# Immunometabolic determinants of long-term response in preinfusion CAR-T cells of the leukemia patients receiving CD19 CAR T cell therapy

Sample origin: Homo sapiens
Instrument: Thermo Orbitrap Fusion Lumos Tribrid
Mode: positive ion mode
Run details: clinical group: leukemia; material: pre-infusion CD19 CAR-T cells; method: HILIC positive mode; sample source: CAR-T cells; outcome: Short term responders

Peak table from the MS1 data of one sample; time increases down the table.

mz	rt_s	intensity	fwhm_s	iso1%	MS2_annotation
130.1589	215	2.7e6	13	-
98.0712	216	3.7e6	3	-
124.0868	217	3.2e6	2	-
85.0759	217	3.1e6	2	-
97.0759	220	1.9e6	102	-	C5H9N2+
98.0712	222	3.6e6	2	-	C4H8N3+
124.0869	222	3.1e6	2	-
85.0760	222	1.4e6	2	-
130.1589	227	3.5e6	16	-
98.0712	229	5.3e6	2	-	C4H8N3+
124.0869	229	4.2e6	2	5
85.0759	230	1.5e6	2	-
136.0617	231	1.6e6	3	-
98.0712	232	5.1e6	2	-	C4H8N3+
124.0869	232	2.9e6	2	-
85.0760	232	1.4e6	2	-
136.0617	240	1.5e6	8	-
98.0712	243	1.6e6	3	-
74.0963	247	1.2e6	2	-
782.5690	249	2.1e6	13	48
74.0964	251	1.1e6	4	-
136.0617	252	1.6e6	12	-
786.6000	253	7.5e6	12	45	PC 36:2, C44H84NO8P [M+H]+
785.5882	253	1.8e6	12	-
136.0617	254	1.7e6	2	-
784.5845	255	3.9e6	11	-
788.6120	255	1.7e6	13	-
74.0963	256	1.3e6	5	-
98.0712	257	1.5e6	4	-
762.5913	258	1.4e6	11	22
760.5845	259	1.3e7	11	45	PC 34:1, C42H82NO8P [M+H]+
758.5691	259	4.5e6	10	44	C42H81NO8P+
732.5537	261	2.9e6	9	46
706.5377	266	1.0e6	6	41	C38H76NO8P [M+H]+
186.2217	267	1.9e7	55	13	Tributylamine, C12H27N [M+H]+
202.2165	269	2.8e7	27	7
650.4390	277	1.4e6	3	36	C33H65NO9P+
130.1590	277	9.5e6	21	0
137.0457	282	1.1e7	12	5
703.5744	284	8.8e6	4	44
74.0964	288	1.1e7	3	-
74.0964	292	1.3e7	5	5
524.3710	292	2.1e6	3	31	LPC 18:0, C26H54NO7P [M+H]+
118.0862	292	1.1e6	24	-
74.0964	293	1.2e7	5	-
496.3399	294	4.2e6	3	27	LPC 16:0, C24H50NO7P [M+H]+
118.0862	295	1.4e6	3	-
627.5345	295	2.9e6	4	45	C41H71O4+
625.5190	295	1.2e6	3	47	C41H70O5 [M+H-H2O]+
118.0862	299	1.6e6	4	-
113.1073	300	3.7e6	5	7	C6H13N2+
130.1590	303	1.4e6	8	-
181.0285	303	1.1e6	27	-
158.1539	304	1.5e6	6	9
118.0862	306	2.0e6	7	-
199.0012	307	2.3e6	24	7
140.0018	308	1.4e6	27	5
136.0617	308	3.9e6	132	-	Adenine, C5H5N5 [M+H]+
118.0862	308	1.9e6	9	-
103.0866	309	2.3e6	8	5	C4H11N2O+
74.0964	311	1.9e7	4	4
74.0964	313	1.8e7	5	-
115.0865	313	1.6e6	10	6
113.1072	313	1.4e6	53	-	1,4-Diazabicyclo[2.2.2]octane, C6H12N2 [M+H]+
74.0964	316	1.3e7	6	-
158.1539	319	1.9e6	5	10
74.0964	321	8.8e6	2	4
137.0457	328	7.2e6	8	6
74.0964	328	4.2e6	20	-
269.0881	328	1.7e6	7	10
104.1069	334	7.2e7	8	0
105.1101	334	4.4e6	8	2
208.1161	335	1.9e7	6	11
713.0666	335	4.6e6	11	9
711.0695	335	3.9e6	11	10
717.0604	335	2.1e6	11	7
709.0724	335	1.9e6	12	-
338.0503	335	1.0e6	12	-
118.0862	341	4.9e6	13	6
233.0544	346	2.9e6	3	6
121.0841	355	3.6e6	3	-
100.0869	355	2.6e6	4	4	C4H10N3+
167.0897	362	1.3e8	8	9
121.0841	362	6.5e7	8	5
104.0575	362	7.3e6	8	-
122.0873	362	5.0e6	4	3
119.0685	362	2.3e6	8	9
166.0865	362	2.0e6	8	-	C9H12NO2+
118.0651	362	1.5e6	9	-
132.0524	362	1.2e6	4	10
113.1072	363	1.2e6	2	-
150.0631	363	1.0e6	9	12
211.0535	364	5.1e6	10	10
122.0875	365	3.8e6	3	-
306.0811	365	1.3e6	17	12	C10H13N5NaO5+
167.1628	366	1.3e7	12	7
199.0012	366	1.1e6	18	8
118.0862	368	5.7e6	8	5
132.1018	369	1.2e6	8	-
113.1073	370	1.6e6	28	-	C6H13N2+
189.0049	377	2.5e6	4	4
333.0385	377	2.6e6	3	8
311.0567	377	2.1e6	3	9
355.0204	377	2.1e6	3	8
167.0229	378	7.9e6	5	5
132.1018	378	1.2e6	4	9
130.1590	379	1.0e6	17	11
363.0649	379	1.4e6	7	5
341.0829	380	1.7e6	6	5
359.1245	380	1.6e6	10	16
197.0492	380	1.1e7	4	-
188.0918	380	7.7e6	12	8	C8H14NO4+
349.1272	380	2.1e6	3	-
371.1092	380	1.9e6	4	-
393.0912	380	1.1e6	5	-
219.0312	381	2.5e6	7	-
265.1118	381	2.3e6	3	14	C12H17N4OS+
104.9923	384	2.8e6	7	2
186.9955	384	1.7e6	6	5
199.0012	388	1.1e6	7	7
300.9465	390	1.1e6	2	-
218.9433	391	6.7e6	8	5
156.0421	391	4.6e6	7	5
228.9973	391	1.1e6	6	-
112.8956	392	2.3e6	4	-
318.9185	392	1.9e6	6	8
332.8944	393	9.4e7	4	7
430.8713	393	1.8e7	4	9
528.8482	393	1.7e7	4	10
626.8252	393	9.5e6	4	14
336.8904	393	2.7e6	4	7
512.8742	393	2.3e6	5	13
724.8018	393	2.2e6	3	16
308.8499	393	1.8e6	5	6
610.8510	393	1.5e6	5	14
532.8450	393	1.2e6	4	10
234.9173	393	9.1e7	5	4
136.9401	393	8.0e7	5	2
316.9204	393	9.1e6	6	-
414.8974	393	3.6e6	6	10
112.8956	393	2.5e6	5	-
176.8754	393	1.6e6	7	-
238.9134	393	1.5e6	5	-
118.0862	398	2.6e6	16	5
113.1073	402	2.0e6	23	-	1,4-Diazabicyclo[2.2.2]octane, C6H12N2 [M+H]+
199.0012	403	1.3e6	14	7
80.1309	403	4.6e6	3	-
136.0617	403	3.5e6	26	-	Adenine, C5H5N5 [M+H]+
74.0964	403	1.8e6	19	-
159.1128	407	1.1e6	60	-	C7H15N2O2+
131.1178	407	1.3e6	12	-
80.1309	408	1.9e7	3	-
126.1364	408	5.7e7	6	5
170.1003	409	6.5e6	5	5
188.0918	409	4.3e6	12	8	C8H14NO4+
126.1365	409	5.2e7	4	6
80.1309	409	2.6e7	2	5
116.0705	409	7.0e6	2	4	C5H10NO2+
80.1309	411	2.1e7	3	6
116.0706	412	1.5e7	5	6	C5H10NO2+
305.0845	412	1.3e6	3	-
126.0220	413	5.1e6	3	2
131.1178	413	2.0e6	7	6
148.0039	413	1.1e6	3	-
169.9858	414	4.1e6	3	-
160.0344	414	3.9e6	2	11
140.0681	414	1.3e6	3	-
252.1034	414	1.1e6	2	-
334.1066	415	4.5e6	2	-
324.0408	415	2.3e6	2	-
333.9922	415	2.1e6	6	-
284.9724	415	1.6e6	3	-
498.1124	415	1.5e6	2	-
251.9890	415	1.4e6	4	-
415.9951	415	1.3e6	6	-
416.1097	415	1.2e6	2	-
497.9982	415	1.1e6	5	-
490.9632	417	2.1e6	9	-
104.9960	417	1.5e6	9	-
761.5182	417	2.9e6	7	-
408.9603	417	2.7e6	8	-
246.9511	417	1.8e6	7	-
492.9601	417	1.1e6	3	-
664.9979	417	1.1e6	8	-
187.9987	418	2.1e7	9	18
269.0157	418	9.8e6	5	-
254.9829	418	7.9e6	9	-
244.9541	418	6.3e6	8	-
105.9956	418	5.9e6	9	-
269.0122	418	4.4e6	3	-
268.9765	418	3.9e6	7	-
187.0054	418	3.8e6	8	-
104.9965	418	2.0e6	9	-
336.9861	418	2.0e6	8	-
572.9660	418	2.0e6	8	-
269.0254	418	1.8e6	9	-
638.5141	418	1.5e6	8	-
202.0887	418	1.3e6	6	-
272.0058	418	1.2e6	7	-
178.2839	418	7.9e6	3	-
433.0047	419	5.0e8	7	11
515.0077	419	3.8e8	7	13
679.0136	419	1.1e8	7	18
720.0148	419	7.9e6	7	-
638.0124	419	4.1e6	7	-
500.9921	419	2.7e6	7	-
582.9949	419	2.0e6	7	-
326.9571	419	1.8e6	7	-
268.9986	419	1.4e9	9	7
351.0016	419	4.8e8	8	9
597.0109	419	2.0e8	7	16
761.0164	419	6.8e7	8	22
178.2868	419	4.2e6	5	-
720.5167	419	2.7e6	7	51
75.4456	419	2.4e6	8	-
161.0185	419	2.0e6	6	-
108.2503	419	1.2e6	7	-
75.4470	419	1.1e6	8	-
556.9953	419	1.0e6	12	-
186.9954	420	4.8e8	9	-
104.9923	420	2.2e8	9	-
418.9892	420	2.8e6	7	-
747.0009	420	1.1e6	6	-
679.5149	421	2.3e6	7	-
514.9716	421	2.3e6	7	-
84.5571	421	1.4e6	8	-
106.9965	421	1.3e6	8	-
269.0206	421	3.3e6	9	-
597.0668	421	1.2e6	9	-
202.2165	423	4.3e6	38	-	C12H28NO+
666.9871	423	1.3e6	6	-
748.9899	423	1.1e6	10	85
189.0048	428	4.1e6	3	-
167.0228	429	2.9e6	3	-
271.0077	429	2.8e6	2	-
136.0617	429	2.6e6	5	-	Adenine, C5H5N5 [M+H]+
140.0681	429	1.6e6	12	-
611.0818	429	1.0e6	7	25
365.0729	431	5.2e6	10	10
447.0761	431	3.6e6	8	14
529.0790	431	1.7e6	8	18
219.0312	433	1.8e6	3	-
197.0492	433	1.8e6	3	-
131.1178	433	1.1e6	18	-
301.0344	433	1.1e6	4	-
283.0699	433	1.6e7	16	9
239.1061	441	7.6e7	5	8
261.0880	441	4.4e7	5	8
499.1866	441	4.4e6	4	19
521.1685	441	2.5e6	5	22
477.2046	441	2.3e6	4	18	C16H37N4O8S2+
543.1504	441	2.0e6	5	23
297.1592	442	1.9e6	4	10
131.1178	442	1.1e6	23	-
118.0862	442	1.2e6	22	-
162.1124	456	2.3e6	8	7	C7H16NO3+
132.0767	461	2.2e6	8	5	Creatine, C4H9N3O2 [M+H]+
130.1590	468	1.0e6	19	-
335.0949	473	7.3e6	26	12	C11H20NaO10+
130.1590	476	1.1e6	10	-
118.0862	476	2.1e6	17	-
365.1054	477	4.0e7	7	13
74.0964	485	1.8e6	100	6
131.1178	488	1.1e6	18	-	C6H15N2O+
280.0921	491	5.7e6	7	8	C8H20NO6P [M+Na]+
258.1101	492	1.1e7	7	9	C8H21NO6P+
147.0765	493	7.3e6	6	5	Glutamine, C5H10N2O3 [M+H]+
130.0499	493	4.7e6	6	5
118.0862	497	1.8e6	19	-
118.0862	499	1.9e6	4	-
133.0607	502	1.0e6	4	5
216.0631	503	2.2e6	7	6
238.0452	504	2.2e6	7	5
260.0271	504	1.2e6	7	-
370.0523	511	8.5e6	6	10	adenosine 5'-monophosphate, C10H14N5O7P [M+Na]+
392.0343	511	1.7e6	7	12
348.0704	512	3.2e7	6	11	C10H15N5O7P+
189.0871	514	2.3e6	6	8	C7H13N2O4+
118.0862	515	2.5e6	57	6
325.0433	518	2.5e6	5	10
369.0070	518	1.3e6	5	9
252.0197	518	1.1e6	30	11
347.0251	518	1.7e6	5	10
206.1023	519	1.2e6	7	10	C8H16NO5+
142.9481	519	1.1e6	14	-
131.1178	522	1.5e6	50	-	C6H15N2O+
371.0362	523	1.8e6	3	11
148.0605	523	4.6e7	4	6	glutamic acid, C5H9NO4 [M+H]+
130.0499	523	9.1e6	4	6
84.0444	523	5.0e6	4	4
349.0544	523	2.9e6	4	9
137.0457	523	1.7e6	4	4
102.0549	523	1.6e6	4	6
308.0913	526	6.7e6	5	10
302.9464	526	1.9e6	11	-
416.8606	527	5.1e6	5	5
438.8424	527	2.0e6	7	5
336.8943	527	2.0e6	6	5
280.9642	528	5.1e6	8	4
324.0593	535	3.5e6	5	9
152.0567	537	1.1e6	5	5
364.0654	538	8.2e6	5	10
386.0472	538	1.8e6	4	12
183.0530	541	2.4e6	12	4
97.0283	541	1.3e6	2	-
359.1186	542	1.6e7	4	14	Lactobionic acid, C12H22O12 [M+H]+
376.1452	542	1.6e7	4	14	Lactobionic acid, C12H22O12 [M+NH4]+
179.0551	542	8.1e6	4	6
197.0656	542	3.3e6	4	7
125.0233	542	1.9e6	5	7	C6H5O3+
381.1004	543	5.6e7	6	14
133.0495	543	4.0e6	4	6
560.0787	543	3.3e6	4	17	C15H24N5O14P2+
500.1376	543	3.1e6	5	17
115.0389	543	2.5e6	5	5
330.1397	543	1.2e6	5	13
252.0198	543	1.2e6	41	12
85.0284	543	1.2e6	5	-
397.0743	543	1.0e6	6	14
175.1190	545	7.8e6	6	7	Arginine, C6H14N4O2 [M+H]+
142.0264	547	2.5e6	14	-
608.0889	547	1.4e6	4	19
447.0678	548	1.1e6	4	15
324.0593	549	1.2e6	4	10
74.0964	555	1.1e6	14	-
405.0095	556	2.2e6	4	10
185.0767	558	1.1e6	19	-
74.0964	561	1.1e6	4	-
184.0734	561	2.0e7	20	-	C5H15NO4P+
262.0507	561	1.2e6	20	-
118.0862	568	2.1e6	2	-
118.0862	574	2.1e6	67	-
159.1128	577	1.5e6	122	-
200.9967	578	1.4e6	149	-
199.0013	580	3.4e6	149	-
142.0349	583	3.6e6	19	3
203.0066	583	1.1e6	20	13
165.0509	584	1.2e7	18	3
124.0243	584	2.3e6	18	5
166.0517	584	1.3e6	18	14
222.0013	585	2.1e6	22	-
184.0456	585	2.0e6	19	-
123.0553	610	1.2e6	9	-
118.0862	636	1.6e6	2	-
118.0862	642	1.7e6	7	-
159.1128	644	1.9e6	50	-
159.1128	646	1.9e6	5	-
113.1073	647	1.9e6	218	-	C6H13N2+
122.0965	647	1.1e6	110	-	C8H12N+
159.1128	656	2.1e6	10	-
118.0862	658	1.9e6	28	-
122.0965	670	1.3e6	22	-	C8H12N+
136.0617	673	6.6e6	207	-	Adenine, C5H5N5 [M+H]+
159.1128	673	2.5e6	16	-
118.0862	673	1.9e6	12	-
158.0125	674	1.5e6	20	-
158.0125	679	1.6e6	8	-
159.1128	682	2.5e6	8	8
173.1285	682	1.1e6	124	-
200.0231	683	1.0e6	42	-
140.0018	687	4.6e6	39	-
181.0285	687	2.9e6	43	7
113.1073	687	2.5e6	64	-
118.0862	687	2.2e6	21	-
158.0125	687	1.6e6	14	-
155.9743	687	1.4e6	50	5
159.1128	691	2.6e6	21	-	C7H15N2O2+
115.0865	691	1.4e6	168	-
131.1179	693	3.8e6	103	-
124.0523	693	2.0e6	168	-
140.0018	695	3.4e6	9	-
123.0553	695	1.7e6	168	-	Nicotinamide, C6H6N2O [M+H]+
122.0965	697	1.4e6	29	-	C8H12N+
202.2165	699	4.8e6	14	9	C12H28NO+
130.1590	702	1.8e6	13	-
118.0862	707	1.3e6	31	-
122.0964	708	1.4e6	6	-	C8H12N+
124.0869	756	1.9e6	4	-
85.0760	757	1.4e6	4	-
122.0964	762	1.5e6	10	-	C8H12N+
85.0760	763	1.3e6	3	-
124.0869	769	3.3e6	2	6
98.0712	769	1.4e6	3	-	C4H8N3+
85.0760	769	1.3e6	7	-
124.0869	775	2.0e6	2	-
122.0964	775	1.8e6	9	-	C8H12N+
124.0869	779	2.1e6	3	-
85.0760	779	2.1e6	2	-
122.0964	782	2.0e6	6	-	C8H12N+
124.0869	783	1.4e6	2	-
85.0759	787	2.3e6	3	-
124.0869	789	2.8e6	2	-
85.0759	791	2.2e6	2	-
98.0712	791	1.4e6	2	-	C4H8N3+
122.0964	792	2.2e6	10	-	C8H12N+
124.0869	795	2.6e6	3	-
122.0964	796	2.2e6	4	-	C8H12N+
122.0964	798	2.3e6	2	-	C8H12N+
85.0760	799	2.5e6	3	-
124.0869	801	3.2e6	2	-
